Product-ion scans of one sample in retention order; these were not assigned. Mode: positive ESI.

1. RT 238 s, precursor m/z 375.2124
92.0746:3 150.0764:4 152.1858:3 161.0596:3 177.0883:3 189.9799:4 196.0046:4 197.1331:3 200.0011:3 208.1265:3 211.1469:3 224.0964:3 228.1187:3 232.0403:3 233.1179:3 245.1138:4 249.1539:5 255.1764:3 257.1170:3 263.1347:3 269.1537:3 283.0815:3 285.1044:3 287.1716:3 298.9514:3 300.2003:3 315.1588:3 323.1125:3 328.2200:3 341.1675:3 357.1981:6 359.2240:3 372.2552:3 372.9649:3 373.2004:9 375.2150:100

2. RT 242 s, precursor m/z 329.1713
109.1008:4 135.0575:4 140.9705:5 161.1278:4 163.0765:4 169.9879:4 183.0892:4 199.0888:4 201.1229:4 211.1524:4 212.1136:4 229.1962:4 234.1888:4 236.1116:4 243.8659:5 249.1476:5 250.1942:4 251.2121:4 252.0171:3 253.7991:4 254.1131:4 260.0487:4 260.1868:4 263.1681:4 281.1426:4 286.1418:4 289.1853:4 291.0894:3 292.9204:4 297.0017:3 310.1194:4 311.1683:4 313.1727:5 327.1103:4 327.1786:4 329.1736:100

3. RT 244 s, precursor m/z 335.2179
101.9477:7 111.0406:7 121.0314:8 164.1125:7 164.9345:7 171.1366:9 177.1246:10 177.9573:8 179.9636:14 199.1545:8 201.1227:7 209.0375:8 215.1417:7 215.9511:8 223.1259:7 237.1124:10 245.0637:7 246.1554:8 247.1807:8 256.2590:7 257.1614:7 257.9820:7 268.9236:7 271.0624:8 271.1640:7 273.1834:7 277.1486:8 287.2893:9 289.1763:7 290.1775:9 291.1955:8 310.9152:7 320.2279:14 333.1613:8 333.2015:100 335.2188:75

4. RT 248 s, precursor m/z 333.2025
84.8704:4 108.0887:3 113.0612:5 125.1119:3 133.0688:3 133.0993:3 136.0494:3 137.0634:3 151.1048:4 165.1266:3 172.0651:3 179.9624:5 188.1491:3 195.1780:3 201.1654:5 206.0959:3 207.0685:3 207.0914:3 222.0009:3 227.1390:3 232.9266:3 234.1280:3 240.1413:3 247.1824:3 250.9424:3 257.9782:5 271.1728:5 289.0854:3 289.1849:5 298.1876:3 313.2856:3 315.0319:3 317.2045:5 331.1507:5 331.1884:31 333.2052:100

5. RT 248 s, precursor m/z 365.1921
108.8723:7 129.0744:6 137.0611:7 137.0984:8 161.0875:6 161.1128:7 164.9246:8 167.0581:6 167.0761:9 170.9651:6 179.0692:6 185.1174:8 201.1315:6 206.1130:9 222.0988:7 225.1710:7 229.1240:6 230.1132:8 232.8537:7 243.1796:6 245.1078:8 272.1388:6 281.1595:6 282.3154:7 286.3022:6 287.9785:10 291.1553:7 301.0045:9 303.2328:7 317.0771:7 319.1786:6 319.2675:8 323.1378:8 344.1927:7 363.2100:15 365.1932:100

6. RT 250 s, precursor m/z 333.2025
105.0703:3 107.0501:3 119.0842:4 131.0856:4 132.0857:3 145.1005:4 147.0789:3 171.0797:3 175.1117:3 179.9596:4 197.9742:4 217.1524:3 231.1016:3 234.1159:3 243.1481:3 252.1469:3 257.9747:4 283.2158:3 288.1891:8 289.1968:3 291.1595:3 293.2137:3 294.1482:3 296.6797:3 303.1479:3 306.9139:3 311.7622:3 331.1883:64 333.2033:100

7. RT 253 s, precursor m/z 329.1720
147.1168:9 151.1099:11 159.9807:13 160.0814:11 160.1167:10 161.9655:14 165.0910:11 171.1138:9 178.9443:10 185.1231:9 188.1030:10 189.1144:9 195.1060:11 197.1324:10 199.0700:11 200.0774:18 211.1355:10 243.8540:9 249.1461:26 250.1349:12 251.1008:10 253.0836:9 257.1463:12 271.1518:9 275.2112:11 277.1825:22 279.1378:10 283.2136:9 292.2163:9 293.2153:19 297.1019:9 312.1211:13 317.6555:12 327.1635:13 327.1964:24 329.1729:100

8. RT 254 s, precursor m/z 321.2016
91.0558:9 117.0685:8 139.1135:11 149.0980:8 159.0755:8 162.9737:37 173.0995:8 173.1364:8 175.0465:8 177.0895:8 184.0872:9 189.1306:9 206.1017:9 206.8567:12 211.1503:7 237.9750:8 240.1476:7 240.9859:25 241.1531:8 242.9840:14 245.1578:9 245.1858:10 249.1095:9 249.2069:8 255.1170:10 263.1361:8 273.1820:12 275.2008:9 279.1433:8 291.0943:8 298.1213:10 301.2105:12 304.2419:8 319.1879:17 319.2273:25 321.2026:100

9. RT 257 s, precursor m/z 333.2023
87.0793:2 95.0471:2 123.1152:2 133.0962:2 135.0413:2 135.1199:2 138.0905:2 163.0740:2 165.1162:2 176.0668:1 179.9661:2 183.0083:2 183.1241:2 185.0820:2 193.0537:2 202.8767:1 205.1418:4 209.1528:2 229.1600:2 231.2133:2 235.1259:2 245.1200:2 246.1393:2 257.9715:2 258.2811:2 269.0446:2 281.1859:3 288.1856:2 289.1783:2 289.9642:2 301.1597:2 302.1560:2 317.2108:2 331.0892:2 331.1869:19 333.2040:100

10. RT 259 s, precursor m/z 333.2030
95.0509:1 107.0894:1 109.1028:1 117.0662:1 123.0433:1 151.1061:1 159.1657:1 164.0463:1 179.9612:2 194.1226:1 197.1263:1 205.1429:2 206.1142:2 219.1570:2 225.1164:1 229.1237:1 235.1284:3 253.1357:1 257.9787:1 261.9296:1 273.1441:1 274.1812:1 276.0960:1 279.1791:1 282.2114:1 289.1513:1 291.1549:2 291.1987:1 305.1308:1 315.1425:1 318.2082:2 321.2399:1 325.2194:2 329.1688:2 331.1878:12 333.2044:100

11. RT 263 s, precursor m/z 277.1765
73.9458:5 99.0090:5 107.0860:5 109.1013:7 119.0860:7 121.1006:10 133.1017:8 135.1159:11 139.0274:5 142.1259:7 145.0988:8 147.1162:7 157.1181:5 171.1168:7 173.1319:22 179.1407:5 185.1348:6 187.1535:6 195.0691:6 197.1763:5 205.1849:5 211.1459:7 213.1698:5 221.1519:6 228.1033:5 231.1708:7 243.2114:5 244.1080:6 246.1116:5 259.2037:14 260.2127:5 261.2208:7 266.1563:5 275.2013:13 275.2498:8 277.1764:100

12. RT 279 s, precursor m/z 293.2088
100.0038:11 109.0641:15 119.0831:12 125.0985:17 137.0996:20 140.1093:13 147.1195:11 151.0764:11 151.1071:11 158.1229:11 159.1173:14 160.1304:44 161.0959:17 161.1362:19 166.0459:11 173.1304:11 179.1197:12 187.1103:20 199.1324:16 201.1651:19 203.1405:11 205.1556:13 208.1122:11 211.1522:14 216.9805:11 219.1736:14 225.0897:12 226.8669:11 231.1743:21 247.1679:49 249.1844:26 250.1866:25 275.2074:18 291.1476:17 291.1941:94 293.2104:100

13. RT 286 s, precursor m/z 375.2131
103.9857:3 131.0811:3 134.1017:3 141.9720:3 153.0512:4 184.0655:4 189.0867:3 193.0816:4 195.1141:3 197.0986:3 215.0604:3 220.9287:3 221.1299:3 225.1525:3 234.1372:3 251.1208:3 260.0778:3 277.2286:3 285.2391:3 289.1348:3 289.1805:3 290.1781:3 308.1565:3 313.1792:3 317.0842:3 319.1822:3 319.2356:2 331.1917:4 332.1696:3 334.9941:3 340.2273:3 344.0709:3 355.2769:3 359.2146:3 373.1916:5 375.2139:100

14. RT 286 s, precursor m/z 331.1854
95.0821:21 103.9817:22 134.9766:18 139.0466:24 139.1099:18 145.0242:25 147.0828:19 160.0787:25 161.0421:23 162.9699:21 163.1097:20 167.0786:19 185.0512:23 188.0782:19 201.0356:18 207.0284:23 211.1467:24 217.0803:21 221.1151:22 227.1729:22 229.1602:19 246.1576:67 247.1604:25 255.0947:19 257.1124:50 265.1545:23 287.1549:24 289.1657:19 290.1476:19 291.1927:27 292.2159:20 293.0364:20 311.0878:23 313.1768:29 314.1756:20 331.1862:100

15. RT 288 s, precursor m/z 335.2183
246.1588:8 247.1619:3 257.9807:2 273.1840:2 278.1488:2 291.1952:2 333.2041:36 335.2202:100

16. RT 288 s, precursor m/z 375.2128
83.0195:3 125.0853:3 143.0674:3 153.0709:4 167.1713:3 169.1043:4 170.0062:3 171.1266:3 173.1268:3 176.1542:4 179.0720:4 193.0902:3 194.9918:3 195.1141:3 198.0946:4 204.0779:4 214.9058:3 236.0323:4 236.1394:3 238.1162:4 261.1864:3 269.0841:4 275.2043:3 294.9373:4 307.1581:6 308.1670:3 319.1361:3 331.1794:3 333.1171:3 335.1545:4 356.7152:4 357.2023:4 359.2232:6 373.1969:4 373.2350:4 375.2156:100

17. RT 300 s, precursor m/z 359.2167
89.9179:9 118.9213:9 141.0888:7 151.1072:7 164.1178:9 171.1005:8 175.1137:11 181.0768:9 193.2005:8 195.1057:8 199.1268:9 203.1832:9 217.1233:8 217.8892:9 227.1699:10 229.1177:7 244.0774:8 251.1775:8 257.2274:8 265.1078:9 270.1609:9 280.0392:8 287.2089:10 292.6822:9 297.1803:8 310.1932:8 311.1599:15 315.1963:8 336.2155:8 338.1782:7 343.2332:14 345.1164:9 357.1495:14 357.1996:25 357.2595:9 359.2196:100

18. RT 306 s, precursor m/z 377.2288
89.0141:2 121.0226:2 123.1249:2 143.0743:2 161.0939:2 163.1145:2 178.0662:2 185.0900:2 192.1144:2 203.1119:2 209.1267:2 235.1332:3 249.1592:2 250.1639:2 263.1580:2 275.1627:2 283.3157:2 289.1763:3 290.1835:4 291.1939:2 301.1758:2 303.1903:2 309.1909:2 314.1924:2 318.2542:2 331.1860:21 332.1884:5 333.1918:3 335.1650:3 345.9149:2 359.2172:5 359.3243:2 360.2256:2 361.2321:3 375.2152:19 377.2290:100

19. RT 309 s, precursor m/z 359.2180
121.0974:3 128.0654:2 131.0900:4 133.1008:3 136.1189:2 147.0777:3 173.1318:3 188.0807:4 189.1686:2 195.9933:3 196.1076:3 203.0581:2 216.1443:3 231.1709:2 233.1147:3 236.1329:3 248.2867:4 250.1688:3 257.1807:3 259.0385:3 265.1866:3 271.1230:3 272.1713:3 276.1622:3 278.1801:3 279.0406:3 279.1570:3 279.1902:5 284.9430:2 303.2251:3 323.2446:2 327.1933:3 333.1638:2 341.0713:2 357.2017:7 359.2184:100

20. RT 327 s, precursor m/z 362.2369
115.0421:28 116.0584:20 117.0705:18 129.0697:19 151.1135:42 160.1137:21 161.1278:19 165.0548:20 166.9987:19 173.1292:27 174.1411:18 177.1300:26 180.0986:22 186.8625:19 186.9224:28 187.1510:19 197.1291:23 199.1266:24 219.0922:24 219.1658:25 226.9495:26 231.1437:22 249.1374:22 256.1445:19 263.9273:21 282.9207:20 289.1852:18 301.1734:23 303.2290:20 317.2007:23 323.1732:26 346.2521:20 346.3447:25 360.0644:20 360.2283:87 362.2371:100

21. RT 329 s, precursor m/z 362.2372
95.0857:12 121.0817:11 142.0810:16 143.0694:11 156.9884:13 158.9647:15 161.1377:11 163.0737:16 169.0237:12 171.0876:16 173.0975:15 182.1233:13 204.9854:11 210.1006:11 215.1387:14 217.1196:15 226.9685:14 246.1210:13 270.0474:14 274.0162:11 275.1540:11 277.1882:12 282.2178:14 283.0342:11 286.3151:12 290.1537:12 293.1788:11 315.0276:12 332.7095:11 338.2580:11 343.2693:13 354.0915:13 356.3911:14 359.2250:23 360.2227:59 362.2359:100

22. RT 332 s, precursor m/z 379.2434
97.0619:9 107.0501:9 110.0966:8 133.0983:9 135.0758:9 135.1012:9 137.0560:9 146.8870:9 147.0921:11 151.1069:9 157.0882:11 157.1131:12 180.0049:9 180.0770:9 192.1475:9 205.1194:12 207.1396:10 209.1122:9 219.9530:10 241.1597:10 243.0960:9 249.1151:10 277.2014:12 277.9608:10 287.1306:9 291.1278:9 299.1007:9 299.1558:9 301.2180:9 316.9488:9 317.1764:10 320.2491:11 358.2534:9 363.2501:10 377.2255:41 379.2431:100

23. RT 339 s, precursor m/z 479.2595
159.0376:7 173.1369:7 185.1388:10 193.0951:7 193.1199:6 208.0718:6 212.1251:6 238.0390:7 243.0644:6 245.1947:6 251.0888:6 252.9182:7 259.2015:7 274.1713:7 278.0838:7 286.1166:6 294.1477:7 300.1000:8 304.6685:7 310.8837:8 315.1586:7 334.7750:6 336.2661:6 351.1952:6 358.1971:6 366.2427:11 388.1422:6 401.1700:6 401.2262:10 417.3271:6 418.1448:6 421.2674:8 436.1652:6 443.4572:6 460.3808:6 479.2604:100

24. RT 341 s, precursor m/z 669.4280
181.0508:7 187.1075:7 194.0838:7 201.1539:8 204.0748:7 206.1242:6 209.1154:6 217.0746:7 229.0854:12 257.1124:15 263.2391:8 269.1049:7 288.1099:6 300.1933:8 333.2003:7 334.2053:14 338.1596:9 339.1887:8 340.2490:6 357.2038:48 358.2022:27 358.2350:6 359.2210:11 361.2327:100 362.2352:35 363.2416:16 369.2085:7 378.2362:6 379.2420:6 393.2291:6 397.1461:6 399.9514:7 403.2020:6 503.8175:8 591.3734:6 649.3649:6

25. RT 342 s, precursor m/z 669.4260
145.0212:6 176.1540:6 187.0367:6 201.0580:6 229.0768:10 257.1138:8 269.1075:10 279.2036:6 294.8003:5 330.1783:6 333.2001:20 334.1768:6 339.1907:11 340.1959:5 349.1581:5 351.1812:6 356.2075:5 357.1502:7 357.1992:22 358.1982:8 359.2117:19 361.1981:6 361.2346:100 362.2392:27 363.2248:5 378.2117:5 403.2100:6 421.2480:6 426.3204:6 436.2237:5 459.2501:6 477.5390:6 504.5594:7 595.4801:5 600.3859:5 667.3767:5

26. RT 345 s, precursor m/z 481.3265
133.0984:7 144.0473:7 151.1046:6 168.1091:7 175.1120:5 187.0693:6 194.1253:5 201.1595:6 203.1432:6 230.0808:8 233.1481:7 241.0734:7 253.0797:5 265.1088:8 291.2942:6 294.0249:8 298.9152:8 306.9274:5 313.6693:7 327.1137:5 330.6872:9 333.1759:7 375.2486:6 386.2272:6 389.1782:6 395.2048:6 397.6975:8 401.2459:6 423.2437:5 440.1941:6 451.2451:7 452.1545:8 459.1433:5 474.4346:5 479.2616:52 481.3275:100

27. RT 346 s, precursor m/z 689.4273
158.9297:12 167.0012:11 170.0293:10 179.0424:11 183.0756:13 199.0647:11 211.0628:18 224.0665:11 229.0822:12 231.1013:12 249.0745:11 275.1939:11 297.1338:10 348.1360:10 349.2354:44 350.2394:11 351.2180:27 351.2773:13 352.2161:17 361.2342:100 362.2364:32 363.2473:31 365.1343:11 375.2201:16 377.2516:11 381.2589:10 382.1700:11 396.2184:15 413.0164:10 439.1924:11 457.2474:14 535.1602:10 549.3032:12 573.1620:10 671.4041:15 672.4285:14

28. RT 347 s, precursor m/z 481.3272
133.0823:7 140.9561:6 155.0369:7 175.1434:8 213.0739:7 215.0278:7 218.9123:7 223.1139:6 226.0578:6 229.0753:8 230.1792:8 232.9504:6 243.1326:6 250.2158:7 265.1799:8 266.0427:7 270.9706:7 279.1301:6 294.1202:7 299.0939:7 326.1925:6 337.2448:11 351.1166:7 352.7520:7 355.1710:7 365.1465:6 366.1358:7 381.1121:8 385.1637:6 395.1531:6 405.1862:7 406.2325:7 418.2789:8 421.1535:7 479.2586:16 481.3306:100

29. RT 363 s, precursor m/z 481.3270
105.0151:7 149.0977:6 175.1093:7 197.1318:6 233.1146:6 241.0517:6 271.0887:5 277.0658:6 283.0545:6 283.9627:6 295.1214:6 311.1961:7 317.2183:6 327.9421:5 331.1324:5 340.1680:6 341.1783:6 343.2257:12 344.2143:6 361.2851:7 365.2455:5 383.2056:6 394.2438:5 403.2497:6 419.2852:6 425.2482:6 436.2483:6 438.3168:5 443.2727:7 446.1016:5 463.3150:8 478.0458:8 478.3019:5 479.2322:8 479.3053:11 481.3283:100

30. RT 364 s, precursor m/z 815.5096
285.1176:8 313.1795:7 317.2077:7 317.2396:6 333.2000:7 337.2360:8 343.2106:6 349.2211:9 357.2072:7 359.1823:7 359.2169:8 361.2354:100 362.2304:15 385.2303:6 415.3007:9 422.1592:6 441.3431:7 454.2857:9 463.2465:6 475.2737:5 477.2979:10 478.2983:7 480.2434:6 481.1511:7 481.3241:39 482.3352:12 489.2133:6 498.2839:7 507.1957:7 533.3566:6 551.2515:9 555.2448:7 575.2985:7 687.8282:6 807.1088:7 815.5137:59

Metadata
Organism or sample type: Cyanobacteria
Acquired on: maXis
Preparation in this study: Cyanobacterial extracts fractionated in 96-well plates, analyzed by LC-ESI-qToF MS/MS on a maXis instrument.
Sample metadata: method: LC-ESI-qToF MS/MS, maXis
Data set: Cyanobacteria
